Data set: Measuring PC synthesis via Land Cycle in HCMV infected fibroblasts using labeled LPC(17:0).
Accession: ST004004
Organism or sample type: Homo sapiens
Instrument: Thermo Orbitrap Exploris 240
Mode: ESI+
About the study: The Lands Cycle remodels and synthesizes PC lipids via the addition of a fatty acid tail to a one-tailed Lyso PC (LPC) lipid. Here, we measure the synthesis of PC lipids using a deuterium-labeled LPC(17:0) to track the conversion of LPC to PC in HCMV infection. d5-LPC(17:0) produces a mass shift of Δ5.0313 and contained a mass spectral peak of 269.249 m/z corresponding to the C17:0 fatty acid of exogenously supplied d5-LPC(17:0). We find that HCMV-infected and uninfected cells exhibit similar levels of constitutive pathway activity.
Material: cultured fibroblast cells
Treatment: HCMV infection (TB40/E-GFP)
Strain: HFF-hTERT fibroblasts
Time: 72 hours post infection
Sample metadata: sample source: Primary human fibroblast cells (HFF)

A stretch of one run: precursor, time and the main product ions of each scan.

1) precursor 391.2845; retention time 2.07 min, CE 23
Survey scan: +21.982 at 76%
msms <- data.frame(mzs = c(51.028, 187.136, 55.004, 90.090, 286.851, 293.678, 106.869, 61.003),
  intensities = c(100, 95, 92, 84, 83, 80, 80, 76))

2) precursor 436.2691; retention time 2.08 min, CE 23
msms <- data.frame(mzs = c(163.112, 200.095, 75.104, 54.964, 324.894, 244.027, 329.204, 250.223, 405.876, 234.985, 61.907),
  intensities = c(100, 85, 83, 81, 76, 74, 73, 70, 69, 69, 68))

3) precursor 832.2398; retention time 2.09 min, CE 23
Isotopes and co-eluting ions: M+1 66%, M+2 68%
msms <- data.frame(mzs = c(355.070, 299.062, 429.089, 415.037, 281.051, 359.027, 221.085, 503.108, 149.045, 239.094, 461.076, 101.892),
  intensities = c(100, 30, 21, 14, 12, 12, 10, 9, 8, 8, 7, 7))

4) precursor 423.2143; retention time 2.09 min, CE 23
msms <- data.frame(mzs = c(423.214, 58.036, 311.085, 116.889),
  intensities = c(100, 5, 5, 5))

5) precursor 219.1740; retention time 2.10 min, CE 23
msms <- data.frame(mzs = c(219.175, 89.921),
  intensities = c(100, 6))

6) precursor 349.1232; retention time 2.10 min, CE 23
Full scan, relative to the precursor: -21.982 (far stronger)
msms <- data.frame(mzs = c(349.123, 189.050, 289.102, 62.982, 233.040, 58.001, 247.078, 104.875),
  intensities = c(100, 44, 31, 14, 10, 5, 5, 5))

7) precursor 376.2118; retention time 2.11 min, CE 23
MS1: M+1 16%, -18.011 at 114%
msms <- data.frame(mzs = c(194.133, 236.787, 376.217, 238.785, 150.898, 152.836, 60.027, 131.895),
  intensities = c(100, 96, 88, 78, 74, 74, 71, 69))

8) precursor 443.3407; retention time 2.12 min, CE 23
msms <- data.frame(mzs = c(326.348, 403.851, 161.945, 302.783),
  intensities = c(100, 93, 85, 82))

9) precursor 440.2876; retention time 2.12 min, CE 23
msms <- data.frame(mzs = c(311.130, 149.060),
  intensities = c(100, 3))

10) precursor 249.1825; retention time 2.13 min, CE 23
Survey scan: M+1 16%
msms <- data.frame(mzs = c(249.183, 231.174, 185.225, 81.002, 203.065, 50.975, 227.005),
  intensities = c(100, 3, 3, 2, 2, 2, 2))

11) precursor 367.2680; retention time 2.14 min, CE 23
msms <- data.frame(mzs = c(367.267, 311.204, 160.043, 80.948, 106.086, 310.204, 265.747, 247.290, 147.969, 312.192),
  intensities = c(100, 23, 20, 15, 14, 9, 8, 8, 8, 7))

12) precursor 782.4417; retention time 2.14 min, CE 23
msms <- data.frame(mzs = c(432.693, 430.698, 490.652, 548.609, 546.614, 82.945, 606.573, 256.820, 550.610, 667.059, 233.257, 219.163, 113.060),
  intensities = c(100, 79, 58, 44, 39, 33, 27, 25, 25, 24, 21, 21, 20))

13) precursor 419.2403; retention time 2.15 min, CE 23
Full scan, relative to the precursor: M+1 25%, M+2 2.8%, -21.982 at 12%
msms <- data.frame(mzs = c(419.240),
  intensities = c(100))

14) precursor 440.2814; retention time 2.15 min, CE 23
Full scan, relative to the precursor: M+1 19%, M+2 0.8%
msms <- data.frame(mzs = c(311.130, 440.277, 149.060),
  intensities = c(100, 13, 4))

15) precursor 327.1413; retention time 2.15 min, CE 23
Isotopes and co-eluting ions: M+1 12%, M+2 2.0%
msms <- data.frame(mzs = c(327.141, 271.079),
  intensities = c(100, 1))

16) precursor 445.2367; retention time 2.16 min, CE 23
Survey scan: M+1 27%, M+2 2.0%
msms <- data.frame(mzs = c(445.237, 256.197, 350.688),
  intensities = c(100, 1, 1))

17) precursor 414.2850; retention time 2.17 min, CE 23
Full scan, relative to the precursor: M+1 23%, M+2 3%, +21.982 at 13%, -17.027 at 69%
msms <- data.frame(mzs = c(104.983, 393.738, 60.027),
  intensities = c(100, 84, 73))

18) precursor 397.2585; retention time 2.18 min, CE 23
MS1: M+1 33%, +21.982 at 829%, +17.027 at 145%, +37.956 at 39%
msms <- data.frame(mzs = c(228.962, 397.253, 379.156, 106.859, 103.854, 203.151, 131.177),
  intensities = c(100, 88, 88, 83, 80, 79, 78))

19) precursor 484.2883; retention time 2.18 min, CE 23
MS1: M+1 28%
msms <- data.frame(mzs = c(337.127, 355.137, 80.948, 149.060, 59.950, 463.996),
  intensities = c(100, 66, 11, 11, 10, 10))

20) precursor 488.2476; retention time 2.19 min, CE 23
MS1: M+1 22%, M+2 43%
msms <- data.frame(mzs = c(65.986, 461.315, 230.129, 234.114, 218.105, 56.932),
  intensities = c(100, 83, 82, 76, 75, 67))

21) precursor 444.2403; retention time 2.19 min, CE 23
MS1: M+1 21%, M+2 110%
msms <- data.frame(mzs = c(444.240, 354.191, 81.990, 317.118, 105.134, 105.972, 87.093, 421.786, 132.917, 387.987),
  intensities = c(100, 2, 2, 2, 2, 2, 2, 2, 2, 2))

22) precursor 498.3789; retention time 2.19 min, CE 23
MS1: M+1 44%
msms <- data.frame(mzs = c(80.948, 114.899, 148.818, 127.838, 64.028, 362.387, 145.974, 282.241, 263.014),
  intensities = c(100, 59, 59, 56, 54, 53, 53, 52, 50))

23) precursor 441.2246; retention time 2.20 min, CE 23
msms <- data.frame(mzs = c(441.222, 312.133, 311.130, 210.043, 261.130, 321.074, 102.905, 333.685, 146.074),
  intensities = c(100, 30, 16, 4, 3, 3, 3, 3, 3))

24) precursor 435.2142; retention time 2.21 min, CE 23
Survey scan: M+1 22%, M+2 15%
msms <- data.frame(mzs = c(435.208, 66.193, 68.132, 226.480, 89.447, 67.779, 59.407, 142.553, 58.600, 79.515),
  intensities = c(100, 15, 15, 14, 13, 13, 13, 13, 12, 12))

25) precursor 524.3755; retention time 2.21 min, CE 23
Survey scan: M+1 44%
msms <- data.frame(mzs = c(492.533, 336.308, 123.339, 98.300, 180.812, 108.480),
  intensities = c(100, 90, 79, 79, 78, 75))

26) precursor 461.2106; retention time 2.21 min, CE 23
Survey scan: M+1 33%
msms <- data.frame(mzs = c(461.210, 169.088, 136.891, 106.994, 68.950, 97.968, 120.916),
  intensities = c(100, 8, 8, 7, 7, 6, 6))

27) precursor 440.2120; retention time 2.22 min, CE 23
msms <- data.frame(mzs = c(311.129, 440.212, 310.132, 149.060, 202.066),
  intensities = c(100, 70, 4, 3, 3))

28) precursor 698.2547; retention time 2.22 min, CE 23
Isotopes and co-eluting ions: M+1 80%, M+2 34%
msms <- data.frame(mzs = c(221.085, 186.888, 460.326, 118.982, 133.890, 209.097, 153.116),
  intensities = c(100, 88, 86, 84, 81, 77, 77))

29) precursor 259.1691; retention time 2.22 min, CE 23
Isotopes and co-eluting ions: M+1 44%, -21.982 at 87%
msms <- data.frame(mzs = c(259.169, 203.107, 240.267, 103.024, 82.955),
  intensities = c(100, 5, 3, 2, 2))

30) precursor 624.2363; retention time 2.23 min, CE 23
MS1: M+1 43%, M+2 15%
msms <- data.frame(mzs = c(530.325, 261.151, 320.377, 490.251, 107.110, 165.010, 112.918, 98.064, 106.909, 275.946),
  intensities = c(100, 89, 89, 83, 83, 83, 82, 82, 78, 77))

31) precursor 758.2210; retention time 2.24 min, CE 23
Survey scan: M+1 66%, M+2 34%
msms <- data.frame(mzs = c(299.061, 429.088, 503.109, 355.070, 281.050, 415.037, 359.028, 239.095, 221.085, 149.045, 228.967, 167.056, 341.018, 225.043),
  intensities = c(100, 66, 53, 50, 45, 41, 37, 25, 22, 14, 13, 13, 12, 10))

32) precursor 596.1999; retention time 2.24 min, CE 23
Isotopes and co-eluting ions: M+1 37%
msms <- data.frame(mzs = c(596.200, 352.999, 228.969, 105.861, 319.077, 133.170),
  intensities = c(100, 2, 2, 2, 2, 1))

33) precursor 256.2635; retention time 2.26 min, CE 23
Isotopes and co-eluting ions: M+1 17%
msms <- data.frame(mzs = c(256.263),
  intensities = c(100))

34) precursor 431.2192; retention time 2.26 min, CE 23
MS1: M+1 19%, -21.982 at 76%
msms <- data.frame(mzs = c(431.219, 361.026, 343.015, 316.015, 194.779, 112.072, 120.011),
  intensities = c(100, 6, 6, 4, 4, 4, 4))

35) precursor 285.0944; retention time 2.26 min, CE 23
msms <- data.frame(mzs = c(285.094, 267.122, 268.091, 267.267, 191.968, 120.063, 63.888, 57.990),
  intensities = c(100, 38, 7, 4, 4, 3, 3, 3))

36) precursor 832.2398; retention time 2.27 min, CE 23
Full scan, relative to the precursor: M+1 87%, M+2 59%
msms <- data.frame(mzs = c(355.070, 299.062, 202.090, 281.051, 429.089, 239.094, 221.085, 415.038, 500.022, 308.128),
  intensities = c(100, 20, 13, 11, 10, 10, 9, 9, 8, 8))

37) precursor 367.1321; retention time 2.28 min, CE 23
msms <- data.frame(mzs = c(176.143, 190.086, 294.185, 322.180, 311.205, 276.183, 202.066),
  intensities = c(100, 43, 38, 34, 6, 4, 4))

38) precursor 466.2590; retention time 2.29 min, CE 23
msms <- data.frame(mzs = c(166.022, 100.039, 84.083, 72.036, 237.268),
  intensities = c(100, 100, 96, 95, 88))

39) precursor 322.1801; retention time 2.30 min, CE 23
msms <- data.frame(mzs = c(322.180, 294.185, 148.185, 134.828, 252.012, 73.027, 71.892),
  intensities = c(100, 8, 3, 2, 2, 2, 2))

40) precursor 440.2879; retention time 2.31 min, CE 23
msms <- data.frame(mzs = c(311.129, 149.060),
  intensities = c(100, 3))

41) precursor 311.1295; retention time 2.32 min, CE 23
msms <- data.frame(mzs = c(107.049, 311.129, 149.060),
  intensities = c(100, 42, 19))

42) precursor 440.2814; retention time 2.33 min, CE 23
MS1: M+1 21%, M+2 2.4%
msms <- data.frame(mzs = c(311.129, 440.275),
  intensities = c(100, 9))

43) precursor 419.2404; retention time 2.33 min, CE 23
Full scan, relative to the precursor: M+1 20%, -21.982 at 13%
msms <- data.frame(mzs = c(419.240, 202.078),
  intensities = c(100, 1))

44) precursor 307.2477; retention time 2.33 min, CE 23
msms <- data.frame(mzs = c(80.948, 112.867, 115.843, 61.905),
  intensities = c(100, 93, 89, 87))

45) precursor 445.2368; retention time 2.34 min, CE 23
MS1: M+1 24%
msms <- data.frame(mzs = c(445.237, 194.030, 320.074, 304.733, 245.907, 309.266),
  intensities = c(100, 1, 1, 1, 1, 1))

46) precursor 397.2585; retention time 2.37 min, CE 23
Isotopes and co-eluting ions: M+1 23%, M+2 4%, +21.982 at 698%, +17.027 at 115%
msms <- data.frame(mzs = c(397.255, 228.969, 118.921, 117.854, 59.071, 294.677, 104.046, 354.679),
  intensities = c(100, 87, 73, 72, 68, 66, 65, 64))

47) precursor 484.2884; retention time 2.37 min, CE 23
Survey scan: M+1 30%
msms <- data.frame(mzs = c(337.126, 355.137, 461.116, 197.140, 149.059, 109.110, 372.672, 414.848, 165.945),
  intensities = c(100, 62, 13, 12, 12, 11, 11, 11, 10))

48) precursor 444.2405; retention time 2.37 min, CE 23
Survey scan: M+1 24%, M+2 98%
msms <- data.frame(mzs = c(444.240, 67.842, 58.834, 60.167, 57.766, 99.427, 52.767),
  intensities = c(100, 3, 3, 3, 3, 3, 3))

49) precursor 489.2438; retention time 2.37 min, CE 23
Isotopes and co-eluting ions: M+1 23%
msms <- data.frame(mzs = c(489.247, 80.948, 487.402, 400.985, 428.922, 156.984, 172.796, 108.029),
  intensities = c(100, 5, 3, 3, 3, 3, 2, 2))

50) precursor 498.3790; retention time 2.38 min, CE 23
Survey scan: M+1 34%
msms <- data.frame(mzs = c(228.964, 498.373, 473.350, 151.871, 150.856, 368.013),
  intensities = c(100, 62, 52, 50, 47, 46))

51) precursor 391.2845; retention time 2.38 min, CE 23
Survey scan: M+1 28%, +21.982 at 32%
msms <- data.frame(mzs = c(84.924, 177.901, 56.943),
  intensities = c(100, 100, 98))

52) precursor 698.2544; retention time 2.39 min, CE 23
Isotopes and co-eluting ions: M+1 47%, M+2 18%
msms <- data.frame(mzs = c(96.107, 348.865, 371.381, 370.146, 454.995, 105.076, 176.079, 231.191, 90.112),
  intensities = c(100, 85, 78, 75, 72, 70, 69, 68, 67))

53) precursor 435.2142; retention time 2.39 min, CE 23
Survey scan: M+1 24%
msms <- data.frame(mzs = c(435.209, 228.965, 78.961, 389.220, 124.072, 210.937, 87.905),
  intensities = c(100, 23, 18, 18, 17, 17, 16))

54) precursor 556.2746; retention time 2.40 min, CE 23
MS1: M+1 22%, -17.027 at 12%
msms <- data.frame(mzs = c(212.037, 176.182, 337.741, 522.038, 361.044),
  intensities = c(100, 97, 90, 89, 79))

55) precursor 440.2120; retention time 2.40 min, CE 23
msms <- data.frame(mzs = c(311.130, 440.212, 310.134),
  intensities = c(100, 50, 4))

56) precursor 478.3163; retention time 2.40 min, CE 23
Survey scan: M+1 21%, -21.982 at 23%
msms <- data.frame(mzs = c(267.759, 94.048, 370.147, 444.287, 84.116, 178.977),
  intensities = c(100, 79, 78, 76, 72, 71))

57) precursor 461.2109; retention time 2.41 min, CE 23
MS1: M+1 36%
msms <- data.frame(mzs = c(461.209, 228.968, 216.974, 251.961, 296.853),
  intensities = c(100, 15, 12, 11, 9))

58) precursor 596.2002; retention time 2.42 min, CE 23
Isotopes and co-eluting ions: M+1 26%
msms <- data.frame(mzs = c(596.200, 228.971, 347.806, 270.793, 368.042, 402.232, 366.041, 460.470, 157.901, 128.074, 307.899),
  intensities = c(100, 7, 5, 5, 5, 5, 5, 4, 4, 4, 4))

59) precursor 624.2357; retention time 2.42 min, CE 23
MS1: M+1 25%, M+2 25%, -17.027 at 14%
msms <- data.frame(mzs = c(432.838, 483.291, 156.812, 268.933),
  intensities = c(100, 95, 89, 87))

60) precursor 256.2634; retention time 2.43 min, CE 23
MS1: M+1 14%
msms <- data.frame(mzs = c(256.263),
  intensities = c(100))

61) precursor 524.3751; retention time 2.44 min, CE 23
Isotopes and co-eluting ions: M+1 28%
msms <- data.frame(mzs = c(171.170, 466.776, 134.930, 58.079, 120.971),
  intensities = c(100, 93, 91, 86, 83))

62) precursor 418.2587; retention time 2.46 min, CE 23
msms <- data.frame(mzs = c(409.122, 128.850, 298.965, 129.018, 119.046),
  intensities = c(100, 88, 78, 77, 72))

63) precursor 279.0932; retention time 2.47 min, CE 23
msms <- data.frame(mzs = c(279.093, 228.967, 135.895, 63.010),
  intensities = c(100, 9, 5, 5))

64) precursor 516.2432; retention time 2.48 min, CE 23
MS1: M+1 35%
msms <- data.frame(mzs = c(516.243, 202.066, 228.963, 378.045, 55.977, 495.520, 60.911),
  intensities = c(100, 4, 3, 3, 2, 2, 2))

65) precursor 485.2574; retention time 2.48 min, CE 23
msms <- data.frame(mzs = c(54.006, 455.678, 432.086, 59.077),
  intensities = c(100, 93, 92, 88))

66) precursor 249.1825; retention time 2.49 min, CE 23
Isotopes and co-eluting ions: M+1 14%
msms <- data.frame(mzs = c(249.183, 148.826, 91.866, 74.075, 82.962, 79.974, 131.110, 56.957),
  intensities = c(100, 3, 2, 2, 2, 2, 2, 2))

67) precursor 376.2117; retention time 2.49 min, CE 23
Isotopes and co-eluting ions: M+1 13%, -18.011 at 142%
msms <- data.frame(mzs = c(376.214, 117.836, 76.055, 333.367),
  intensities = c(100, 97, 82, 81))

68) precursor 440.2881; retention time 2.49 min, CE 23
msms <- data.frame(mzs = c(311.130, 158.057, 228.965),
  intensities = c(100, 3, 3))

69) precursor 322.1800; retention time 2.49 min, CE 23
msms <- data.frame(mzs = c(322.180, 294.186, 202.090, 72.034, 68.995),
  intensities = c(100, 10, 6, 4, 3))

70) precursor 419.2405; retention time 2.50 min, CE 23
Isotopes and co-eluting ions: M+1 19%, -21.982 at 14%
msms <- data.frame(mzs = c(419.240),
  intensities = c(100))

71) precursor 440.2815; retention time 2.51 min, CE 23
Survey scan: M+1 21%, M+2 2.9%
msms <- data.frame(mzs = c(311.129, 440.283, 202.090),
  intensities = c(100, 10, 5))

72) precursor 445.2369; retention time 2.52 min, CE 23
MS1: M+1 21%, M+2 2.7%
msms <- data.frame(mzs = c(445.237, 228.967, 195.221, 374.272, 222.865, 293.314, 254.202, 212.139),
  intensities = c(100, 1, 1, 1, 1, 1, 1, 1))

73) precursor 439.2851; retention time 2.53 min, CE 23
msms <- data.frame(mzs = c(310.133, 202.090, 439.285, 311.130, 142.902, 79.881, 96.005, 104.910, 280.056, 63.901),
  intensities = c(100, 34, 26, 23, 20, 19, 17, 17, 16, 16))

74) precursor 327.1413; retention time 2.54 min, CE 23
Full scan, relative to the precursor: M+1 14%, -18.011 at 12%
msms <- data.frame(mzs = c(327.141, 155.154),
  intensities = c(100, 3))

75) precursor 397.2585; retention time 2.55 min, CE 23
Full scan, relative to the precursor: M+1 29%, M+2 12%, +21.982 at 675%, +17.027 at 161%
msms <- data.frame(mzs = c(202.066, 397.253, 228.969, 57.989, 76.939, 64.081, 132.838, 243.940),
  intensities = c(100, 95, 49, 46, 44, 43, 43, 40))

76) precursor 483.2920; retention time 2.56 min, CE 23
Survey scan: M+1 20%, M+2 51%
msms <- data.frame(mzs = c(336.130, 202.090, 228.964, 354.140, 332.378, 469.456, 275.814, 65.905),
  intensities = c(100, 77, 60, 59, 53, 45, 45, 42))

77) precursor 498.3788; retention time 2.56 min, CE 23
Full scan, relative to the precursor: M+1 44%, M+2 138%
msms <- data.frame(mzs = c(202.090, 498.378, 486.450, 482.012, 410.184, 80.962, 465.892, 223.743, 141.937, 205.001, 309.201),
  intensities = c(100, 69, 54, 54, 52, 50, 49, 49, 48, 46, 46))

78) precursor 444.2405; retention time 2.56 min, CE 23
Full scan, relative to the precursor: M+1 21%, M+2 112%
msms <- data.frame(mzs = c(444.240, 202.089, 187.853, 405.365, 304.801, 184.813, 101.074, 144.069),
  intensities = c(100, 13, 7, 6, 6, 6, 6, 6))

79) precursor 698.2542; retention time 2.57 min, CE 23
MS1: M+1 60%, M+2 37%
msms <- data.frame(mzs = c(295.104, 483.118, 464.276, 594.886, 182.830),
  intensities = c(100, 80, 75, 68, 63))

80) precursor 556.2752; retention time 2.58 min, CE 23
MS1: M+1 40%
msms <- data.frame(mzs = c(202.090, 377.412, 131.062, 99.873, 373.911, 351.806, 522.347, 279.926, 325.849),
  intensities = c(100, 66, 57, 53, 52, 52, 51, 48, 48))

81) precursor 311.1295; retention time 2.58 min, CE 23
msms <- data.frame(mzs = c(107.049, 311.129, 202.077, 149.060, 99.051, 53.067, 178.908, 121.065, 274.909, 83.043),
  intensities = c(100, 42, 31, 17, 5, 4, 4, 4, 4, 4))

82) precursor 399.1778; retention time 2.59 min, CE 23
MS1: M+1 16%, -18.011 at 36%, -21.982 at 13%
msms <- data.frame(mzs = c(399.178, 202.078, 242.132, 174.072, 236.213, 228.966, 344.863, 250.728, 95.130, 54.968, 299.986),
  intensities = c(100, 16, 3, 2, 2, 2, 2, 2, 2, 2, 2))

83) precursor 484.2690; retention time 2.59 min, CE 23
msms <- data.frame(mzs = c(202.078, 337.126, 484.276, 355.137, 228.967, 218.792, 126.130, 76.880, 111.900),
  intensities = c(100, 87, 69, 44, 24, 20, 20, 19, 17))

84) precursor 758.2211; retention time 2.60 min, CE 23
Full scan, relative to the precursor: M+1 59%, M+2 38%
msms <- data.frame(mzs = c(299.062, 503.108, 429.088, 281.051, 355.070, 202.078, 359.028, 415.036, 239.095, 221.085, 149.045, 341.017, 80.948, 167.056),
  intensities = c(100, 65, 62, 50, 47, 46, 44, 42, 19, 14, 13, 12, 10, 9))

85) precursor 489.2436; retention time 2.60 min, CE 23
msms <- data.frame(mzs = c(489.244, 202.078, 269.318, 386.249, 187.838, 345.749, 339.276),
  intensities = c(100, 86, 13, 12, 12, 12, 11))

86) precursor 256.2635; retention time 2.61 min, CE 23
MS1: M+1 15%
msms <- data.frame(mzs = c(256.263, 202.078),
  intensities = c(100, 2))

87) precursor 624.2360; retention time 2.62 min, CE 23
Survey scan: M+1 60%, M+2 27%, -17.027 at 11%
msms <- data.frame(mzs = c(202.078, 253.898, 584.476, 361.134, 310.360, 228.969, 200.218, 321.382, 220.029, 147.107, 180.883),
  intensities = c(100, 17, 16, 16, 16, 16, 15, 15, 15, 14, 14))

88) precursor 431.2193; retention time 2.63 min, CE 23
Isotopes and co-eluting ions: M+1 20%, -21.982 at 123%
msms <- data.frame(mzs = c(431.219, 361.025, 265.119, 239.868, 164.882),
  intensities = c(100, 7, 5, 5, 4))

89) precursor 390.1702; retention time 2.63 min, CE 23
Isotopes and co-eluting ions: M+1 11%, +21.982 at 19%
msms <- data.frame(mzs = c(384.893, 270.166, 339.400, 65.949),
  intensities = c(100, 87, 86, 83))

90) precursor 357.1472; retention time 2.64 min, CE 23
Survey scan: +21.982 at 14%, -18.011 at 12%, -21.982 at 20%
msms <- data.frame(mzs = c(357.147, 287.006, 168.881, 341.004, 67.991, 343.101, 153.941),
  intensities = c(100, 6, 5, 5, 4, 4, 4))

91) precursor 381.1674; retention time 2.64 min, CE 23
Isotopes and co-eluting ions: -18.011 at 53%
msms <- data.frame(mzs = c(381.170, 309.039, 273.092, 315.303, 70.034),
  intensities = c(100, 8, 7, 7, 7))
